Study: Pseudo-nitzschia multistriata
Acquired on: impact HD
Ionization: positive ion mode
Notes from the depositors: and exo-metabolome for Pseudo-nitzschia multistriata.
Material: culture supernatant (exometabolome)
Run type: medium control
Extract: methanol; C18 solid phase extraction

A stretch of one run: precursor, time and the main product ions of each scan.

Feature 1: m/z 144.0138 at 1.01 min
* 111.9821;35
* 112.9901;100
* 113.9943;9
* 125.9999;23
* 144.0139;28

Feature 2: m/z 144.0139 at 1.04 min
* 80.0033;4
* 84.9653;3
* 111.9820;39
* 112.9899;100
* 113.9936;7
* 126.0001;24
* 144.0136;28

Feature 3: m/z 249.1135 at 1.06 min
* 123.0425;11
* 140.0188;8
* 146.9927;7
* 147.0459;11
* 162.0612;10
* 165.0132;12
* 179.0222;49
* 183.0302;22
* 186.0586;7
* 186.9066;9
* 188.0657;11
* 192.0326;39
* 203.9130;23
* 204.9184;16
* 210.0447;100
* 216.0632;9
* 220.0547;85
* 232.1093;7

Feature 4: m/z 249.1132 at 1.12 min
* 119.0472;10
* 131.0480;9
* 135.0332;8
* 159.0478;9
* 168.8968;16
* 179.0223;60
* 186.9084;11
* 188.0764;9
* 189.0532;7
* 189.0726;9
* 192.0314;24
* 203.9129;20
* 204.9211;19
* 210.0449;100
* 211.0442;8
* 220.0548;66
* 231.0876;13
* 232.1077;8

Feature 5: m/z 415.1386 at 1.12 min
* 110.0308;17
* 114.9810;8
* 122.0324;17
* 123.0410;23
* 139.0663;9
* 144.0141;6
* 157.0522;8
* 164.0725;5
* 227.1536;5
* 253.0922;60
* 254.0931;12
* 263.0767;7
* 278.1040;6
* 281.0881;100
* 282.0872;13
* 283.0804;9
* 314.0728;14
* 415.1359;11

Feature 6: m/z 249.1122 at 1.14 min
* 91.0093;8
* 123.0429;13
* 145.0667;9
* 160.0478;7
* 168.8991;7
* 178.0142;14
* 179.0215;43
* 180.0245;7
* 183.0300;21
* 192.0312;21
* 196.0504;7
* 203.0922;7
* 203.9111;18
* 204.9220;9
* 210.0439;100
* 220.0547;49
* 231.0667;8
* 247.0912;13

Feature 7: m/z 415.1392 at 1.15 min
* 110.0335;21
* 122.0341;17
* 123.0402;23
* 124.0499;11
* 139.0632;11
* 144.0145;13
* 145.0191;10
* 157.0523;9
* 167.0636;9
* 219.0996;9
* 253.0921;44
* 254.0938;12
* 256.0941;13
* 281.0880;100
* 282.0928;32
* 314.0724;23
* 315.0787;10
* 415.1375;8

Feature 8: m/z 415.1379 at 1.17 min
* 110.0303;16
* 122.0324;23
* 123.0421;21
* 124.0481;7
* 137.0493;6
* 139.0601;7
* 167.0638;8
* 223.0807;9
* 251.0709;6
* 253.0912;50
* 254.0953;8
* 263.0777;6
* 281.0888;100
* 282.0923;25
* 283.0869;10
* 314.0685;17
* 315.0717;6
* 415.1416;11

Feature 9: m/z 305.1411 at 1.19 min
* 93.0275;6
* 95.0071;6
* 107.0440;5
* 119.0452;6
* 122.0357;8
* 129.0668;6
* 149.0607;8
* 157.0699;6
* 159.0844;6
* 172.0584;6
* 175.0817;6
* 195.9743;6
* 244.1264;5
* 259.1226;7
* 263.8896;6
* 287.1301;5
* 303.1570;8
* 305.1414;100

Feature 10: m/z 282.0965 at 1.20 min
* 80.9990;6
* 110.0308;28
* 122.0332;13
* 123.0416;100
* 124.0500;30
* 133.0511;4
* 137.0480;10
* 139.0633;5
* 144.0129;8
* 165.0461;27
* 167.0652;6
* 179.0790;4
* 181.0634;4
* 204.0869;6
* 223.0860;4
* 253.0887;8
* 254.0960;4
* 266.1591;5

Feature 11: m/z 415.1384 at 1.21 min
* 110.0315;24
* 122.0330;10
* 123.0403;16
* 124.0494;13
* 144.0137;10
* 186.0827;7
* 221.1164;7
* 249.1153;13
* 251.0741;6
* 253.0901;65
* 254.0964;7
* 263.0771;7
* 281.0882;100
* 282.0942;12
* 314.0702;16
* 315.0743;13
* 316.0695;5
* 415.1386;6

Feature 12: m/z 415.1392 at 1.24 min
* 110.0315;23
* 122.0330;15
* 123.0407;22
* 139.0610;7
* 144.0125;24
* 154.0114;6
* 163.0713;5
* 249.1113;7
* 251.0760;9
* 253.0908;77
* 254.0906;6
* 255.0881;5
* 281.0881;100
* 282.0913;16
* 283.0835;6
* 314.0705;37
* 315.0723;9
* 415.1397;9

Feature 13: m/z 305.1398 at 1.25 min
* 107.0390;5
* 109.0255;7
* 145.0692;11
* 146.0491;6
* 147.0802;5
* 149.0263;6
* 159.0866;5
* 161.0748;5
* 188.0817;5
* 194.9823;8
* 220.0719;6
* 228.1140;5
* 243.0940;6
* 249.9613;5
* 261.0929;5
* 287.1167;5
* 303.1574;7
* 305.1400;100

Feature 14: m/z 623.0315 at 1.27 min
* 289.9265;5
* 331.9404;9
* 351.9464;6
* 353.9434;4
* 393.9608;17
* 395.9555;4
* 413.9670;11
* 415.9639;10
* 455.9800;16
* 457.9775;4
* 475.9878;17
* 477.9833;31
* 540.0029;85
* 541.0047;9
* 558.0152;30
* 559.0189;4
* 623.0316;100

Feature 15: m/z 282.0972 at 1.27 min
* 107.0265;5
* 109.0258;6
* 110.0313;32
* 117.0298;6
* 122.0345;17
* 123.0411;100
* 124.0487;56
* 144.0143;15
* 161.0680;6
* 163.0811;5
* 165.0470;7
* 166.0478;5
* 203.0805;5
* 204.0864;11
* 208.0697;5
* 221.1160;17
* 249.1138;5
* 253.0926;15

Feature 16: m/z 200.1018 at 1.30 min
* 79.0079;4
* 90.9032;3
* 96.0381;33
* 97.0218;6
* 111.0415;4
* 113.9246;5
* 114.0516;6
* 121.0275;3
* 123.0414;4
* 125.0228;3
* 150.9369;5
* 152.0765;3
* 153.0272;3
* 168.0716;3
* 174.9559;7
* 176.9536;3
* 194.9615;4
* 200.1028;100

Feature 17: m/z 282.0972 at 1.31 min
* 82.0062;4
* 89.0165;7
* 110.0317;20
* 122.0326;12
* 123.0416;100
* 124.0495;39
* 133.0429;6
* 137.0440;7
* 139.0627;9
* 144.0105;6
* 164.0375;6
* 167.0638;5
* 221.1156;8
* 223.0792;5
* 247.0784;4
* 253.0914;15
* 280.1417;6
* 280.1738;6

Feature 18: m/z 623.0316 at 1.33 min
* 269.9200;3
* 287.9299;4
* 289.9260;6
* 331.9387;7
* 351.9473;7
* 393.9610;16
* 413.9673;10
* 415.9649;10
* 455.9811;16
* 457.9768;6
* 475.9875;16
* 477.9843;28
* 478.9830;4
* 540.0030;82
* 541.0048;7
* 558.0141;28
* 623.0320;100

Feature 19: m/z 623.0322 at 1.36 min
* 287.9303;4
* 289.9250;6
* 331.9399;11
* 351.9482;7
* 393.9603;17
* 395.9581;4
* 413.9678;12
* 415.9630;10
* 455.9807;17
* 457.9765;6
* 475.9863;18
* 477.9827;35
* 478.9799;4
* 540.0029;88
* 541.0060;9
* 558.0143;29
* 623.0319;100

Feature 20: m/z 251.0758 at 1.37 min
* 79.0085;6
* 119.0231;5
* 123.0457;9
* 129.0361;5
* 147.0442;5
* 148.0430;5
* 165.0182;10
* 176.0802;5
* 179.0217;41
* 183.0325;7
* 186.9101;10
* 192.0334;20
* 203.9111;17
* 204.9210;19
* 210.0442;100
* 211.0477;6
* 220.0546;58
* 251.0754;44

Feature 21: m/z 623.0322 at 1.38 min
* 269.9190;4
* 287.9307;4
* 289.9266;6
* 331.9407;9
* 351.9488;6
* 353.9405;4
* 393.9607;20
* 413.9674;10
* 415.9631;12
* 455.9813;16
* 457.9772;6
* 475.9876;19
* 477.9836;33
* 478.9807;4
* 540.0028;87
* 541.0060;10
* 558.0131;31
* 623.0318;100

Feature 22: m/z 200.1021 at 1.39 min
* 79.0070;3
* 81.0088;2
* 89.8967;2
* 91.0101;3
* 96.0376;25
* 97.0217;6
* 108.0422;3
* 112.0376;2
* 114.0515;11
* 114.9337;3
* 118.9044;6
* 123.0453;4
* 132.9204;3
* 136.9217;3
* 145.0656;3
* 174.9487;4
* 176.9531;3
* 200.1026;100

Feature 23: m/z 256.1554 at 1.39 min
* 72.8874;7
* 89.0154;100
* 107.0304;9
* 123.0419;7
* 132.9221;11
* 133.0506;50
* 135.0462;9
* 137.0296;8
* 139.0405;8
* 144.0138;14
* 150.9361;21
* 151.0638;11
* 159.0516;6
* 168.9495;10
* 172.0677;7
* 177.0847;12
* 209.9624;6
* 241.0824;7

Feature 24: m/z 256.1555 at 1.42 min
* 89.0159;100
* 90.0190;7
* 95.0407;4
* 107.0477;4
* 111.0412;5
* 113.0211;4
* 119.0478;4
* 131.0503;5
* 132.9227;7
* 133.0506;25
* 150.9368;29
* 151.0712;5
* 154.0160;4
* 168.9496;7
* 191.9466;6
* 213.0500;4
* 228.0826;5
* 239.1240;5

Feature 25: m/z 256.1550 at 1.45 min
* 89.0154;100
* 90.0197;12
* 94.0229;8
* 96.0450;7
* 109.0268;7
* 111.0432;6
* 123.0416;9
* 132.9208;8
* 133.0498;51
* 135.0443;9
* 135.0821;12
* 149.0978;7
* 150.9351;22
* 152.0757;6
* 154.0088;8
* 157.0709;8
* 173.0676;9
* 195.0975;11

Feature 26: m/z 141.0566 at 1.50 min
* 70.9449;6
* 96.9551;6
* 98.9844;4
* 111.9821;31
* 112.9898;100
* 115.9766;3
* 126.0010;20

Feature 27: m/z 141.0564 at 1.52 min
* 96.9526;4
* 111.9821;54
* 112.9900;100
* 113.9979;3
* 114.9672;7
* 125.9994;24

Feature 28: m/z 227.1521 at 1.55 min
* 79.0076;7
* 81.0230;5
* 100.0700;100
* 101.0736;6
* 107.0472;6
* 109.0260;10
* 121.0644;7
* 130.0854;10
* 139.0399;6
* 149.0333;5
* 149.0633;14
* 153.0254;5
* 153.0596;6
* 154.9296;6
* 174.9547;8
* 176.9472;5
* 192.9654;6
* 209.1427;7

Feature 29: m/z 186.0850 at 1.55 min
* 67.0039;5
* 82.0199;23
* 104.0086;5
* 109.0226;4
* 110.0587;5
* 112.9910;5
* 118.9317;6
* 123.0473;4
* 131.9393;5
* 138.0551;5
* 140.0170;12
* 142.0334;5
* 144.0093;4
* 167.0421;4
* 186.0849;100

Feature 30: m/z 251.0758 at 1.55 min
* 150.9983;7
* 152.0070;8
* 168.8962;6
* 178.0188;7
* 179.0232;47
* 180.0290;9
* 183.0312;15
* 186.9115;6
* 192.0319;28
* 193.0340;7
* 203.9133;22
* 204.9205;15
* 210.0467;100
* 211.0497;10
* 220.0545;58
* 234.0910;5
* 249.1418;6
* 251.0759;65

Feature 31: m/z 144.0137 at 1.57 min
* 111.9819;32
* 112.9899;100
* 113.9929;6
* 126.0004;24
* 144.0145;26

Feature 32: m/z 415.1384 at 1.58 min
* 110.0313;13
* 122.0339;17
* 123.0410;13
* 124.0482;3
* 139.0648;3
* 144.0127;7
* 167.0616;6
* 221.1151;3
* 251.0742;4
* 253.0915;60
* 254.0962;8
* 281.0890;100
* 282.0921;15
* 283.0874;4
* 314.0716;27
* 315.0786;5
* 415.1368;12

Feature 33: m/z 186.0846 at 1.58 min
* 82.0200;16
* 83.0039;18
* 93.0249;6
* 95.0413;5
* 100.0339;9
* 109.0232;7
* 113.9249;6
* 118.9280;7
* 120.0409;5
* 130.9673;6
* 131.9402;7
* 138.9853;10
* 142.0273;6
* 144.0453;8
* 155.9444;6
* 167.0431;8
* 180.9978;8
* 186.0852;100

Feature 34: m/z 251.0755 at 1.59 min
* 123.0425;7
* 178.0133;9
* 179.0217;43
* 180.0296;6
* 183.0315;7
* 185.8966;8
* 186.9084;9
* 188.0676;13
* 192.0343;28
* 203.9131;9
* 204.9209;11
* 210.0436;100
* 211.0481;11
* 212.0422;7
* 220.0547;49
* 221.0581;8
* 249.1360;11
* 251.0762;90

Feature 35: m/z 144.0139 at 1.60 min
* 80.0026;3
* 98.9857;4
* 111.9820;33
* 112.9898;100
* 113.9941;9
* 114.9862;4
* 126.0002;25
* 144.0139;23

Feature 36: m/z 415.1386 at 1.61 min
* 110.0312;17
* 122.0341;18
* 123.0399;12
* 124.0490;7
* 139.0642;4
* 144.0143;7
* 167.0632;7
* 221.1163;5
* 225.0562;4
* 251.0727;5
* 253.0923;51
* 254.0921;6
* 281.0890;100
* 282.0922;14
* 283.0942;4
* 314.0718;26
* 315.0740;5
* 415.1369;11

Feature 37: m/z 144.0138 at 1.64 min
* 111.9819;31
* 112.9902;100
* 113.9934;7
* 114.9857;4
* 126.0004;24
* 144.0140;23

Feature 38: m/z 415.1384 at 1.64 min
* 110.0310;19
* 122.0336;24
* 123.0410;17
* 124.0486;6
* 139.0620;4
* 144.0125;4
* 167.0624;5
* 223.0767;4
* 249.1122;6
* 251.0746;4
* 253.0919;51
* 254.0945;9
* 281.0892;100
* 282.0912;17
* 283.0909;5
* 314.0724;27
* 315.0768;4
* 415.1382;8

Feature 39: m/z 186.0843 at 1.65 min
* 82.0196;15
* 83.0029;8
* 104.0096;5
* 109.0241;11
* 121.0552;4
* 138.9831;10
* 140.0176;7
* 145.0538;5
* 150.0550;6
* 166.0341;5
* 167.0201;5
* 167.0404;6
* 180.9998;18
* 186.0840;100

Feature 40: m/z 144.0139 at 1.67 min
* 111.9819;31
* 112.9901;100
* 113.9945;6
* 126.0004;25
* 144.0135;24

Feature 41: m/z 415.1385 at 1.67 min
* 110.0308;17
* 122.0333;14
* 123.0410;11
* 124.0487;5
* 137.0463;4
* 144.0144;8
* 163.0681;3
* 167.0619;6
* 221.1173;4
* 251.0749;5
* 253.0923;61
* 254.0955;9
* 281.0891;100
* 282.0919;20
* 283.0861;7
* 314.0722;26
* 315.0760;5
* 415.1404;11

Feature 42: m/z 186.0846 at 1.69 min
* 81.0220;7
* 82.0181;9
* 91.0093;6
* 95.0074;7
* 100.0327;14
* 105.0290;5
* 107.0439;6
* 109.0257;10
* 131.0161;5
* 136.9195;8
* 138.9832;14
* 139.0592;6
* 167.0447;10
* 168.0473;7
* 170.0616;6
* 174.9538;10
* 181.0015;5
* 186.0848;100

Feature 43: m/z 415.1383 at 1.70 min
* 110.0318;17
* 122.0335;16
* 123.0430;8
* 124.0488;7
* 139.0626;6
* 167.0624;5
* 251.0747;6
* 253.0911;52
* 254.0924;8
* 263.0770;4
* 281.0890;100
* 282.0932;13
* 283.0855;4
* 314.0717;24
* 315.0790;5
* 415.1383;5

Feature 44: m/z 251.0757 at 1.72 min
* 123.0439;7
* 135.0343;6
* 151.0004;4
* 165.0205;5
* 179.0221;46
* 180.0272;6
* 181.0222;4
* 183.0305;15
* 186.9063;10
* 192.0325;10
* 203.9121;13
* 204.9206;21
* 210.0442;100
* 211.0445;8
* 220.0523;44
* 222.0455;4
* 234.9282;8
* 251.0753;60

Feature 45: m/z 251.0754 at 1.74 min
* 97.0226;11
* 105.0312;8
* 145.0669;10
* 179.0229;57
* 180.0228;8
* 183.0291;26
* 186.9072;14
* 192.0303;29
* 203.9119;31
* 204.9207;13
* 207.0978;7
* 209.9827;7
* 210.0450;100
* 211.0525;7
* 220.0549;100
* 221.0595;14
* 234.0446;11
* 251.0758;76

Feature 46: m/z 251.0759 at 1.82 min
* 95.0453;5
* 105.0268;4
* 167.8855;5
* 168.8938;6
* 178.0145;7
* 179.0234;42
* 180.0293;4
* 183.0294;14
* 186.9069;10
* 192.0305;16
* 203.9158;7
* 204.9197;12
* 210.0444;100
* 211.0487;13
* 219.0475;5
* 220.0552;56
* 221.0587;9
* 251.0760;43

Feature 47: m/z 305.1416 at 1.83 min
* 122.0323;5
* 135.0474;5
* 150.0566;6
* 159.0887;6
* 174.0647;5
* 187.0855;5
* 189.0096;5
* 197.0549;4
* 199.0580;5
* 213.0753;5
* 245.1098;7
* 259.1322;5
* 263.8835;11
* 265.8819;5
* 288.1470;7
* 291.1283;5
* 303.1234;10
* 305.1413;100

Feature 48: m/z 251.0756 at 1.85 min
* 94.0237;4
* 135.0302;6
* 152.0070;6
* 165.0163;8
* 168.8952;5
* 178.0144;5
* 179.0216;41
* 180.0260;9
* 183.0290;16
* 192.0329;23
* 203.9129;16
* 204.9193;15
* 210.0436;100
* 211.0496;14
* 220.0545;66
* 221.0523;7
* 249.1346;4
* 251.0756;75

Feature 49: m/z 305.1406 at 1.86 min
* 97.0597;4
* 121.0618;3
* 134.0704;5
* 144.0118;3
* 155.0550;4
* 193.1066;4
* 229.1051;4
* 243.1224;3
* 263.8821;4
* 289.1015;4
* 303.1528;4
* 305.1410;100

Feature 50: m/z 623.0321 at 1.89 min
* 287.9290;4
* 289.9267;6
* 331.9388;9
* 351.9478;7
* 353.9420;4
* 391.9643;4
* 393.9600;21
* 413.9680;12
* 415.9645;15
* 455.9792;20
* 457.9749;6
* 475.9874;22
* 477.9833;36
* 540.0027;96
* 541.0052;10
* 558.0145;31
* 559.0212;4
* 623.0318;100

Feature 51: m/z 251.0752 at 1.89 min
* 152.0101;6
* 165.0172;7
* 178.0150;5
* 179.0225;50
* 180.0307;4
* 183.0316;21
* 186.9115;7
* 192.0313;18
* 193.0298;6
* 203.9142;16
* 204.9211;8
* 210.0450;100
* 212.0414;6
* 220.0541;52
* 221.0534;4
* 222.0498;6
* 234.9281;7
* 251.0764;62

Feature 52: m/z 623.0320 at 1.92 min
* 287.9296;4
* 289.9257;6
* 329.9432;4
* 331.9391;10
* 351.9476;8
* 353.9437;5
* 393.9615;19
* 413.9685;11
* 415.9630;11
* 455.9810;17
* 457.9772;6
* 475.9871;22
* 477.9830;35
* 540.0031;90
* 541.0045;10
* 558.0141;33
* 559.0165;4
* 623.0322;100

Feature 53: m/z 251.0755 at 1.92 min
* 123.0448;4
* 124.0471;5
* 132.8660;3
* 152.0087;7
* 165.0042;4
* 178.0174;4
* 179.0226;43
* 180.0273;6
* 183.0308;15
* 186.9064;6
* 192.0297;17
* 203.9115;13
* 204.9198;8
* 210.0442;100
* 211.0465;4
* 220.0537;65
* 221.0608;9
* 251.0762;46

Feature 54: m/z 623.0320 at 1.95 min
* 287.9292;4
* 289.9247;5
* 331.9408;9
* 351.9480;6
* 353.9447;4
* 393.9594;17
* 413.9684;14
* 415.9622;11
* 455.9823;16
* 457.9783;5
* 475.9883;19
* 477.9839;36
* 540.0032;85
* 541.0073;9
* 558.0142;29
* 623.0328;100

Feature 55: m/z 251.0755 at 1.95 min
* 135.0308;10
* 147.0455;5
* 165.0187;6
* 178.0166;5
* 179.0230;34
* 180.0276;5
* 183.0300;11
* 185.9041;5
* 186.9083;6
* 192.0316;14
* 203.9126;10
* 210.0441;100
* 211.0467;17
* 212.0415;5
* 220.0540;61
* 221.0586;7
* 222.0500;6
* 251.0752;73

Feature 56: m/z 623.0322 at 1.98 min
* 269.9163;4
* 287.9309;4
* 289.9270;7
* 331.9395;10
* 351.9479;9
* 393.9603;20
* 395.9565;4
* 413.9678;12
* 415.9641;13
* 455.9807;17
* 457.9756;5
* 475.9893;19
* 477.9828;36
* 540.0031;88
* 541.0059;12
* 558.0139;30
* 559.0177;4
* 623.0316;100

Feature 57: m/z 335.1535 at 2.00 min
* 107.0447;6
* 122.0343;15
* 123.0392;6
* 126.0033;7
* 148.0406;10
* 149.0302;7
* 157.0493;10
* 157.0689;7
* 160.0093;6
* 165.0583;5
* 177.0596;7
* 231.0897;5
* 241.0604;6
* 243.1122;5
* 255.1270;5
* 317.1075;5
* 333.1730;12
* 335.1543;100

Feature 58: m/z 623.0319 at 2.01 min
* 289.9257;5
* 311.9326;4
* 331.9389;9
* 351.9459;7
* 353.9427;4
* 373.9539;4
* 393.9612;19
* 413.9689;15
* 415.9641;10
* 455.9804;17
* 457.9759;6
* 475.9874;19
* 477.9841;36
* 540.0024;84
* 541.0051;11
* 558.0158;32
* 559.0162;4
* 623.0321;100

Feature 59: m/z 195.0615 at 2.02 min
* 70.0170;9
* 72.8892;10
* 76.9890;7
* 91.0109;9
* 95.0060;8
* 105.0044;20
* 105.0289;8
* 107.0089;19
* 108.9184;8
* 110.0307;22
* 123.0051;10
* 132.9227;20
* 133.0677;10
* 135.0123;10
* 138.0309;100
* 139.0321;7
* 150.9356;53
* 195.0586;18

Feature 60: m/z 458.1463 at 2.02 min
* 110.0316;10
* 122.0340;24
* 123.0418;10
* 144.0134;5
* 167.0655;7
* 191.1015;5
* 251.0786;8
* 253.0925;45
* 254.0934;10
* 269.0719;5
* 281.0879;100
* 282.0923;19
* 299.0997;8
* 314.0711;32
* 315.0783;29
* 316.0736;7
* 317.0813;5
* 458.1482;27

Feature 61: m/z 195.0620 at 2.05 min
* 67.0069;6
* 72.0309;6
* 83.0146;4
* 90.9037;4
* 93.0270;6
* 105.0306;4
* 107.0094;5
* 110.0315;27
* 121.0641;4
* 123.0050;18
* 123.0434;6
* 138.0316;100
* 150.9353;29
* 151.0101;9
* 168.9485;5
* 174.9513;5
* 179.0745;4
* 195.0624;26

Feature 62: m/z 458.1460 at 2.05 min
* 110.0314;23
* 122.0336;44
* 123.0419;21
* 137.0483;6
* 139.0627;14
* 144.0154;6
* 167.0647;14
* 239.1008;5
* 253.0910;56
* 255.1027;5
* 281.0898;100
* 282.0920;24
* 283.0902;7
* 299.1023;6
* 314.0719;40
* 315.0784;45
* 316.0682;9
* 458.1467;24

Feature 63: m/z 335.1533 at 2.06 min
* 122.0331;31
* 123.0396;18
* 124.0493;9
* 129.0331;13
* 133.0654;10
* 134.0627;7
* 151.0413;8
* 157.0699;8
* 186.0328;8
* 206.1007;9
* 214.0690;8
* 244.1098;8
* 271.0882;9
* 272.1331;8
* 317.1050;12
* 333.1324;16
* 333.1786;16
* 335.1539;100

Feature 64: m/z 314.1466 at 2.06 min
* 80.9975;9
* 86.9996;5
* 103.0132;6
* 110.0312;14
* 122.0340;100
* 123.0399;36
* 136.0403;4
* 141.9962;5
* 144.0116;19
* 146.0359;10
* 149.0247;13
* 155.0354;4
* 163.0644;6
* 175.0670;5
* 253.0948;9
* 281.0873;12
* 297.1180;8
* 312.1878;6

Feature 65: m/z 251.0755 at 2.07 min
* 125.9986;4
* 135.0299;4
* 152.0068;5
* 178.0152;3
* 179.0220;38
* 180.0274;4
* 183.0300;15
* 192.0323;21
* 210.0447;100
* 211.0479;7
* 220.0544;61
* 221.0579;9
* 234.0476;3
* 251.0755;60

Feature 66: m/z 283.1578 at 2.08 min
* 79.0078;6
* 89.0146;16
* 105.0285;6
* 107.0177;12
* 107.0446;6
* 109.0252;7
* 110.0305;43
* 123.0413;100
* 124.0480;29
* 133.0548;7
* 137.0458;9
* 141.9987;11
* 144.0134;21
* 147.0485;6
* 204.0861;8
* 221.1209;8
* 253.0895;8
* 281.0802;6

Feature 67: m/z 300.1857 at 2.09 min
* 89.0155;100
* 110.0321;98
* 113.0198;11
* 122.0340;33
* 123.0413;82
* 124.0479;41
* 133.0504;62
* 134.0508;11
* 135.0430;13
* 144.0154;19
* 162.0628;10
* 165.0599;11
* 175.0848;13
* 177.0858;13
* 251.0746;15
* 253.0897;29
* 281.0883;50
* 298.1643;14

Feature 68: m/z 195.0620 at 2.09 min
* 72.8885;5
* 79.0062;5
* 83.0169;8
* 95.0060;8
* 105.0272;5
* 107.0095;6
* 110.0319;25
* 111.0164;6
* 123.0062;13
* 133.0637;7
* 136.0145;4
* 138.0313;100
* 139.0318;10
* 150.9366;25
* 151.0071;12
* 168.9474;4
* 193.0797;4
* 195.0617;36

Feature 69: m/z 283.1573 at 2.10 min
* 80.9983;5
* 89.0157;17
* 107.0204;5
* 107.0446;6
* 110.0309;46
* 120.0510;5
* 121.0287;5
* 123.0418;100
* 124.0491;51
* 125.0535;7
* 142.0004;6
* 144.0131;15
* 161.0640;5
* 163.0650;6
* 175.0818;5
* 204.0847;7
* 221.1159;8
* 253.0912;10

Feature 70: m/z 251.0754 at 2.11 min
* 135.0324;3
* 152.0071;5
* 165.0181;3
* 178.0144;4
* 179.0227;42
* 180.0260;4
* 183.0303;12
* 192.0318;21
* 210.0447;100
* 211.0489;6
* 219.0447;3
* 220.0541;67
* 221.0571;6
* 222.0515;3
* 234.0477;4
* 251.0753;67

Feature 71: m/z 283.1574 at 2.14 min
* 82.0072;12
* 89.0160;50
* 93.0279;7
* 110.0315;68
* 112.9900;12
* 122.0324;11
* 123.0417;100
* 124.0494;69
* 133.0480;9
* 137.0468;18
* 139.0622;10
* 141.9980;8
* 144.0142;28
* 145.0682;10
* 161.0661;7
* 162.0620;7
* 204.0872;8
* 253.0896;11

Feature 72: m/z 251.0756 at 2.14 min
* 135.0308;4
* 152.0078;3
* 165.0177;4
* 178.0146;3
* 179.0224;42
* 180.0278;4
* 183.0309;14
* 192.0320;17
* 210.0444;100
* 211.0474;7
* 212.0424;3
* 220.0538;65
* 221.0573;6
* 234.0490;4
* 251.0757;68

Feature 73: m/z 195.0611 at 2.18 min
* 79.0081;9
* 91.0106;6
* 95.0083;6
* 105.0292;10
* 107.0087;12
* 107.9800;6
* 109.0005;6
* 110.0318;15
* 122.0319;6
* 123.0058;14
* 134.0595;5
* 135.0435;6
* 138.0313;100
* 139.0332;6
* 150.9359;18
* 151.0103;13
* 193.0784;8
* 195.0621;31

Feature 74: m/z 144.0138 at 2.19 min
* 98.9840;4
* 111.9817;36
* 112.9901;100
* 113.9947;9
* 114.9865;5
* 126.0000;31
* 144.0141;28
